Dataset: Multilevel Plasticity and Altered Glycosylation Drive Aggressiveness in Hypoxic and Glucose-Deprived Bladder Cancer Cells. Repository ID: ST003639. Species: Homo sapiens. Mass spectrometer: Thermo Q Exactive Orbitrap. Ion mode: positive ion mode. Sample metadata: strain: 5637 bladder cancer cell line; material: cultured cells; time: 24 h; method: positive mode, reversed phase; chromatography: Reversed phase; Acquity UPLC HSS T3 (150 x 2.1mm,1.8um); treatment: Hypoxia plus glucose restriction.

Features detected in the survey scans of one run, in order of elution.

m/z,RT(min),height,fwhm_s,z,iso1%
136.0757,3.01,1.8e5,361,-,-
143.1259,3.01,1.2e5,368,-,-
90.0920,3.01,1.1e5,278,-,-
165.0510,3.01,6.8e4,10,-,-
207.1589,3.01,6.0e4,6,-,-
262.2376,3.03,2.7e5,5,-,-
171.1019,3.03,1.2e5,51,-,-
215.1642,3.03,6.8e4,8,-,-
289.9268,3.05,7.8e4,21,-,-
182.9767,3.05,6.8e4,44,-,-
109.0764,3.05,6.5e4,13,-,-
83.0498,3.05,6.0e4,23,-,-
135.9804,3.07,2.0e5,14,-,-
113.9600,3.07,1.8e5,55,-,-
113.9972,3.07,1.7e5,11,-,-
154.9838,3.07,1.3e5,53,-,-
178.1590,3.07,1.1e5,58,-,-
202.1438,3.07,9.3e4,10,-,-
249.9385,3.07,8.0e4,15,-,-
99.5128,3.07,7.8e4,8,-,-
159.1168,3.07,7.5e4,10,-,-
93.0704,3.07,6.9e4,24,-,-
401.8742,3.07,6.2e4,11,-,-
113.9705,3.09,2.5e5,43,-,-
185.1167,3.09,1.4e5,20,-,-
154.9779,3.09,1.3e5,50,-,-
209.1536,3.09,1.1e5,24,-,-
227.1640,3.09,1.1e5,10,-,-
200.1434,3.09,9.9e4,9,-,-
254.0471,3.09,8.8e4,11,-,-
217.0468,3.09,7.3e4,20,-,-
131.1627,3.09,6.9e4,11,-,-
121.0289,3.11,2.2e5,26,-,-
162.0706,3.11,1.9e5,214,-,-
143.0451,3.11,8.0e4,20,-,-
193.1587,3.11,6.5e4,13,-,-
136.0162,3.13,2.1e5,39,-,-
239.0889,3.13,1.9e5,9,-,-
154.9669,3.13,1.5e5,225,-,-
142.9764,3.15,2.8e5,427,-,-
136.0308,3.15,2.4e5,15,-,-
155.0002,3.15,1.3e5,16,-,-
98.5178,3.15,9.2e4,25,-,-
110.0269,3.15,9.0e4,53,-,-
125.9944,3.15,9.0e4,50,-,-
182.9992,3.15,6.9e4,40,-,-
251.1641,3.18,2.0e5,10,-,-
132.5366,3.18,1.5e5,171,-,-
109.0110,3.18,8.1e4,76,-,-
127.0214,3.18,8.0e4,15,-,-
309.1671,3.18,7.7e4,8,-,-
156.9840,3.18,7.4e4,14,-,-
193.1223,3.18,7.0e4,38,-,-
130.0167,3.18,6.5e4,10,-,-
206.1175,3.18,6.4e4,11,-,-
117.9598,3.18,5.8e4,13,-,-
90.0090,3.20,3.4e5,15,-,-
197.1173,3.20,2.6e5,8,-,-
154.9818,3.20,1.3e5,69,-,-
190.1589,3.20,1.2e5,74,-,-
298.9251,3.20,8.3e4,40,-,-
202.1018,3.20,8.2e4,124,-,-
234.9564,3.20,7.7e4,28,-,-
138.0629,3.20,7.2e4,8,-,-
98.5073,3.20,7.1e4,10,-,-
195.1743,3.20,7.0e4,9,-,-
141.9136,3.20,6.1e4,15,-,-
129.0545,3.22,7.6e4,19,-,-
124.0760,3.22,7.0e4,19,-,-
179.1180,3.22,6.8e4,48,-,-
204.0446,3.22,6.2e4,16,-,-
143.0453,3.24,1.0e5,18,-,-
186.1854,3.24,9.6e4,10,-,-
80.0253,3.24,8.5e4,23,-,-
610.1827,3.24,6.8e4,19,-,-
167.1543,3.26,2.2e5,5,-,-
158.9488,3.26,1.3e5,289,-,-
143.0300,3.26,1.1e5,55,-,-
98.5156,3.26,1.0e5,99,-,-
107.0707,3.26,9.2e4,30,-,-
190.1227,3.26,8.1e4,30,-,-
512.4755,3.28,1.3e5,99,-,-
154.9830,3.28,1.3e5,10,-,-
528.4984,3.28,8.4e4,24,-,-
153.9982,3.28,6.9e4,8,-,-
215.9933,3.30,2.2e5,209,-,-
108.0009,3.30,1.1e5,188,-,-
235.1540,3.30,8.0e4,5,-,-
199.1804,3.30,7.6e4,45,-,-
150.9511,3.30,6.9e4,21,-,-
113.9711,3.32,2.3e5,16,-,-
127.9803,3.32,9.1e4,107,-,-
233.9666,3.32,6.5e4,19,-,-
100.0148,3.34,1.3e5,148,-,-
116.0022,3.34,1.2e5,294,-,-
245.9479,3.34,1.1e5,209,-,-
110.1049,3.34,8.5e4,9,-,-
159.1167,3.34,7.7e4,25,-,-
209.1174,3.34,6.8e4,11,-,-
249.9387,3.34,6.8e4,15,-,-
462.1465,3.34,6.4e4,9,-,-
113.9574,3.36,2.2e5,21,-,-
113.9602,3.36,1.7e5,23,-,-
248.1643,3.36,1.5e5,5,-,-
110.0153,3.36,1.0e5,43,-,-
125.9805,3.36,8.5e4,48,-,-
140.1150,3.36,6.2e4,13,-,-
147.0344,3.38,2.1e5,178,-,-
225.1485,3.38,9.9e4,8,-,-
249.1848,3.38,8.0e4,54,-,-
117.0913,3.38,7.8e4,24,-,-
155.0414,3.41,1.5e5,50,-,-
309.2268,3.41,1.3e5,9,-,-
204.0002,3.41,9.9e4,21,-,-
180.0269,3.41,9.7e4,180,-,-
128.5141,3.41,9.7e4,18,-,-
127.0469,3.41,8.0e4,13,-,-
183.0512,3.41,7.5e4,19,-,-
191.9775,3.41,7.2e4,10,-,-
193.1587,3.41,7.1e4,16,-,-
114.1239,3.41,6.0e4,19,-,-
243.0440,3.43,2.5e5,6,-,-
136.0631,3.43,2.3e5,19,-,-
217.9900,3.43,2.2e5,9,-,-
206.0392,3.43,2.1e5,8,-,-
151.0966,3.43,1.4e5,54,-,-
105.0339,3.43,1.0e5,68,-,-
257.0419,3.43,7.4e4,10,-,-
117.0060,3.43,7.3e4,15,-,-
202.0171,3.45,1.2e5,15,-,-
162.9494,3.45,1.1e5,193,-,-
183.1380,3.45,8.4e4,90,-,-
101.9847,3.45,6.8e4,19,-,-
122.0684,3.45,6.5e4,11,-,-
163.4909,3.45,5.9e4,9,-,-
99.5128,3.47,8.6e4,25,-,-
190.1589,3.47,7.9e4,25,-,-
129.1274,3.47,7.7e4,37,-,-
296.9713,3.47,7.7e4,30,-,-
138.0913,3.47,7.0e4,8,-,-
74.0329,3.47,6.5e4,6,-,-
149.1172,3.47,6.5e4,8,-,-
162.0915,3.49,1.1e5,14,-,-
289.0268,3.51,2.8e5,8,-,-
183.0778,3.51,1.8e5,6,-,-
248.0004,3.51,1.7e5,8,-,-
77.9994,3.51,1.5e5,281,-,-
236.0496,3.51,1.5e5,6,-,-
153.0545,3.51,1.3e5,36,-,-
181.1587,3.51,7.2e4,30,-,-
339.1382,3.51,5.6e4,21,-,-
90.0089,3.53,3.3e5,14,-,-
198.0043,3.53,3.1e5,8,-,-
273.0544,3.53,1.8e5,8,-,-
225.1096,3.53,8.4e4,20,-,-
121.0288,3.55,2.6e5,15,-,-
169.0859,3.55,1.3e5,16,-,-
117.9598,3.55,7.4e4,36,-,-
136.0164,3.57,2.2e5,100,-,-
135.0443,3.57,2.2e5,44,-,-
113.9601,3.57,1.7e5,23,-,-
143.0338,3.57,1.0e5,121,-,-
165.0509,3.57,8.3e4,23,-,-
213.9830,3.57,6.7e4,19,-,-
123.0918,3.57,6.6e4,14,-,-
134.0966,3.57,6.5e4,23,-,-
159.0328,3.59,1.2e5,6,-,-
200.0829,3.59,8.9e4,21,-,-
181.0859,3.61,2.7e5,9,-,-
244.2270,3.61,1.9e5,6,-,-
149.0598,3.61,1.9e5,8,-,-
151.0468,3.61,1.2e5,5,-,-
162.0995,3.61,8.1e4,19,-,-
302.9140,3.61,7.1e4,11,-,-
113.9511,3.64,1.0e5,15,-,-
143.0452,3.64,9.8e4,28,-,-
247.2056,3.64,6.5e4,27,-,-
127.9540,3.64,6.3e4,8,-,-
141.9136,3.64,5.6e4,11,-,-
135.9789,3.66,2.5e5,55,-,-
297.9255,3.66,1.9e5,198,-,-
190.9443,3.66,1.4e5,235,-,-
219.1127,3.66,6.2e4,9,-,-
164.1151,3.66,5.9e4,6,-,-
113.9318,3.68,2.0e5,33,-,-
258.8968,3.68,1.2e5,230,-,-
136.0382,3.68,1.1e5,10,-,-
142.9941,3.68,1.1e5,162,-,-
113.9765,3.68,1.0e5,9,-,-
110.1049,3.68,8.1e4,31,-,-
154.1227,3.68,8.0e4,22,-,-
98.4865,3.68,8.0e4,46,-,-
240.0477,3.68,7.5e4,18,-,-
149.9529,3.70,6.4e4,9,-,-
193.1588,3.70,6.4e4,12,-,-
114.0593,3.70,6.2e4,25,-,-
179.1431,3.72,6.4e4,19,-,-
122.0684,3.72,6.4e4,16,-,-
121.0288,3.74,1.8e5,9,-,-
128.5140,3.74,1.0e5,21,-,-
167.1430,3.74,8.9e4,50,-,-
124.0760,3.74,7.8e4,24,-,-
164.1265,3.74,7.3e4,30,-,-
215.1642,3.74,6.2e4,22,-,-
169.0458,3.74,5.2e4,9,-,-
181.1699,3.76,2.1e5,6,-,-
124.1122,3.76,1.4e5,6,-,-
268.0630,3.76,1.2e5,11,-,-
132.0808,3.76,9.7e4,247,-,-
143.0454,3.76,9.2e4,16,-,-
150.9511,3.76,6.9e4,20,-,-
157.9739,3.76,6.8e4,10,-,-
153.9983,3.76,6.1e4,11,-,-
129.9792,3.78,3.3e5,386,-,-
178.1590,3.78,9.2e4,5,-,-
126.9556,3.78,7.9e4,21,-,-
199.1302,3.80,3.1e5,6,-,-
177.1483,3.80,2.7e5,9,-,-
101.0966,3.80,1.2e5,9,-,-
199.0293,3.80,8.3e4,56,-,-
379.0836,3.80,8.1e4,24,-,-
160.9868,3.80,7.5e4,33,-,-
83.0498,3.80,6.3e4,9,-,-
159.1168,3.82,9.1e4,32,-,-
179.0719,3.82,7.6e4,59,-,-
186.9927,3.82,6.9e4,11,-,-
295.9684,3.82,6.3e4,24,-,-
213.1487,3.84,8.4e4,6,-,-
165.9829,3.86,2.3e5,269,-,-
121.0288,3.86,2.0e5,10,-,-
164.1071,3.86,1.0e5,170,-,-
111.0098,3.86,8.8e4,106,-,-
229.8929,3.86,8.3e4,9,-,-
162.0995,3.86,7.8e4,16,-,-
445.1201,3.86,6.4e4,27,-,-
144.0367,3.88,1.1e5,181,-,-
261.8876,3.88,7.1e4,24,-,-
146.0387,3.88,6.9e4,19,-,-
331.8955,3.88,6.3e4,9,-,-
136.0049,3.91,1.3e5,37,-,-
115.9681,3.91,6.9e4,24,-,-
246.9462,3.93,3.0e5,216,-,-
325.9204,3.93,1.3e5,179,-,-
143.0853,3.93,1.3e5,171,-,-
136.0638,3.95,2.3e5,34,-,-
113.9964,3.95,2.0e5,41,-,-
272.9197,3.95,1.2e5,274,-,-
318.8864,3.95,1.1e5,185,-,-
125.9816,3.95,7.7e4,48,-,-
74.0330,3.95,7.5e4,11,-,-
195.1744,3.95,7.3e4,29,-,-
114.1242,3.95,6.1e4,7,-,-
290.2688,3.97,1.8e5,6,-,-
121.0288,3.97,1.8e5,6,-,-
141.1272,3.97,7.8e4,7,-,-
172.9966,3.97,6.8e4,7,-,-
167.0704,3.97,6.6e4,7,-,-
89.5300,3.97,6.2e4,7,-,-
171.0345,3.99,1.6e5,174,-,-
154.9402,3.99,1.3e5,6,-,-
309.9480,3.99,7.9e4,137,-,-
208.9548,3.99,7.0e4,19,-,-
153.9983,3.99,6.6e4,30,-,-
218.1387,4.01,1.7e5,7,-,-
216.1958,4.01,1.0e5,6,-,-
245.6555,4.01,9.5e4,5,-,-
190.1226,4.01,9.0e4,115,-,-
182.9768,4.01,8.9e4,64,-,-
296.9713,4.01,6.8e4,13,-,-
141.0910,4.03,2.3e5,212,-,-
201.1122,4.03,1.5e5,7,-,-
285.1671,4.03,1.3e5,182,-,-
281.9531,4.03,1.2e5,195,-,-
218.9515,4.03,1.1e5,197,-,-
109.0111,4.03,8.6e4,21,-,-
148.4746,4.03,8.0e4,40,-,-
200.0830,4.03,7.9e4,13,-,-
318.1182,4.03,6.2e4,7,-,-
143.0452,4.05,9.1e4,15,-,-
143.0489,4.05,8.3e4,22,-,-
125.9912,4.05,7.7e4,90,-,-
165.0510,4.05,7.6e4,31,-,-
121.0288,4.07,2.0e5,14,-,-
154.9966,4.07,1.7e5,290,-,-
335.1057,4.07,1.3e5,5,-,-
98.5157,4.07,1.0e5,69,-,-
610.1830,4.07,8.0e4,34,-,-
138.0629,4.07,8.0e4,51,-,-
126.0055,4.07,7.7e4,11,-,-
119.0495,4.09,1.4e5,21,-,-
156.9944,4.09,6.5e4,9,-,-
190.1590,4.11,8.0e4,36,-,-
141.9139,4.11,5.9e4,14,-,-
204.1384,4.13,2.7e5,10,-,-
253.0632,4.13,2.4e5,9,-,-
136.0643,4.13,2.3e5,22,-,-
161.0502,4.13,1.8e5,180,-,-
204.1020,4.13,1.4e5,71,-,-
212.0368,4.13,8.9e4,5,-,-
199.9878,4.13,7.9e4,30,-,-
179.1431,4.13,6.6e4,16,-,-
113.9972,4.16,1.6e5,21,-,-
154.9836,4.16,1.5e5,59,-,-
113.9600,4.16,1.5e5,32,-,-
191.9775,4.16,7.0e4,12,-,-
189.1105,4.18,5.5e4,9,-,-
197.0009,4.20,3.2e5,290,-,-
177.0911,4.20,9.4e4,26,-,-
246.2217,4.20,8.7e4,5,-,-
206.1176,4.20,7.4e4,34,-,-
127.0214,4.20,6.2e4,9,-,-
83.5365,4.22,2.7e5,355,-,-
169.0859,4.22,8.1e4,24,-,-
193.1588,4.22,8.1e4,56,-,-
255.0435,4.22,7.9e4,24,-,-
129.0539,4.22,6.7e4,22,-,-
114.0593,4.22,6.2e4,30,-,-
154.1228,4.22,6.1e4,9,-,-
317.1148,4.24,3.4e5,204,-,-
194.9661,4.24,1.9e5,192,-,-
130.0434,4.24,7.4e4,45,-,-
80.0253,4.24,7.3e4,29,-,-
105.0339,4.24,6.4e4,15,-,-
113.9600,4.26,1.4e5,27,-,-
113.9601,4.26,1.4e5,27,-,-
74.5313,4.26,1.1e5,156,-,-
128.5140,4.26,8.1e4,21,-,-
302.9138,4.26,7.4e4,11,-,-
379.0834,4.26,7.2e4,11,-,-
249.1848,4.26,6.8e4,36,-,-
110.1049,4.26,6.7e4,16,-,-
163.4910,4.26,6.6e4,15,-,-
113.9688,4.28,1.3e5,32,-,-
143.0452,4.28,8.1e4,15,-,-
125.9911,4.28,7.4e4,12,-,-
225.0293,4.28,7.1e4,20,-,-
155.0427,4.30,1.6e5,21,-,-
156.0106,4.30,1.1e5,274,-,-
126.0054,4.30,8.0e4,11,-,-
141.1273,4.30,7.9e4,21,-,-
140.4883,4.30,7.7e4,52,-,-
221.0169,4.32,1.7e5,185,-,-
191.1039,4.32,1.2e5,30,-,-
126.9556,4.32,8.4e4,21,-,-
140.0213,4.32,7.5e4,17,-,-
153.0545,4.32,7.0e4,20,-,-
113.9684,4.34,1.4e5,17,-,-
133.1013,4.36,3.3e5,62,-,-
285.8937,4.36,1.3e5,225,-,-
149.0296,4.36,6.2e4,16,-,-
140.9513,4.38,2.5e5,269,-,-
113.9315,4.38,2.0e5,88,-,-
113.9701,4.38,1.1e5,5,-,-
339.1373,4.38,8.1e4,6,-,-
102.0068,4.38,6.5e4,31,-,-
167.1430,4.40,7.4e4,13,-,-
183.1380,4.40,6.8e4,6,-,-
219.1127,4.40,6.3e4,11,-,-
156.1383,4.42,9.2e4,202,-,-
215.1252,4.42,8.1e4,48,-,-
181.1586,4.42,6.8e4,16,-,-
252.0907,4.45,9.8e4,6,-,-
143.0489,4.45,8.4e4,30,-,-
179.1431,4.45,5.9e4,17,-,-
110.5190,4.47,2.0e5,135,-,-
268.0628,4.47,1.4e5,6,-,-
199.0294,4.47,9.3e4,67,-,-
127.9819,4.47,9.1e4,46,-,-
129.1275,4.47,7.1e4,26,-,-
109.0111,4.47,7.1e4,9,-,-
281.1651,4.47,6.9e4,35,-,-
134.0966,4.47,6.7e4,22,-,-
92.5229,4.49,1.7e5,265,-,-
195.1743,4.49,7.5e4,11,-,-
71.9409,4.49,6.9e4,10,-,-
127.0214,4.49,6.0e4,12,-,-
289.9269,4.51,7.8e4,93,-,-
82.0198,4.51,7.3e4,9,-,-
175.1118,4.51,6.4e4,15,-,-
125.9644,4.53,1.9e5,309,-,-
170.1176,4.53,1.7e5,15,-,-
154.9850,4.53,1.3e5,15,-,-
213.1484,4.53,1.1e5,16,-,-
190.1263,4.53,1.0e5,6,-,-
93.0705,4.53,7.3e4,7,-,-
195.1380,4.55,2.5e5,12,-,-
299.9228,4.55,1.7e5,111,-,-
192.1747,4.55,1.1e5,11,-,-
230.1750,4.55,1.0e5,7,-,-
179.1180,4.55,8.6e4,120,-,-
117.0913,4.55,6.7e4,40,-,-
205.1587,4.55,6.7e4,7,-,-
249.9387,4.57,1.0e5,102,-,-
288.9065,4.57,7.0e4,12,-,-
269.9210,4.59,1.4e5,248,-,-
125.9487,4.59,9.1e4,150,-,-
232.9284,4.59,6.0e4,16,-,-
277.1281,4.61,3.1e5,7,-,-
299.1101,4.61,1.8e5,5,-,-
113.9327,4.61,1.0e5,10,-,-
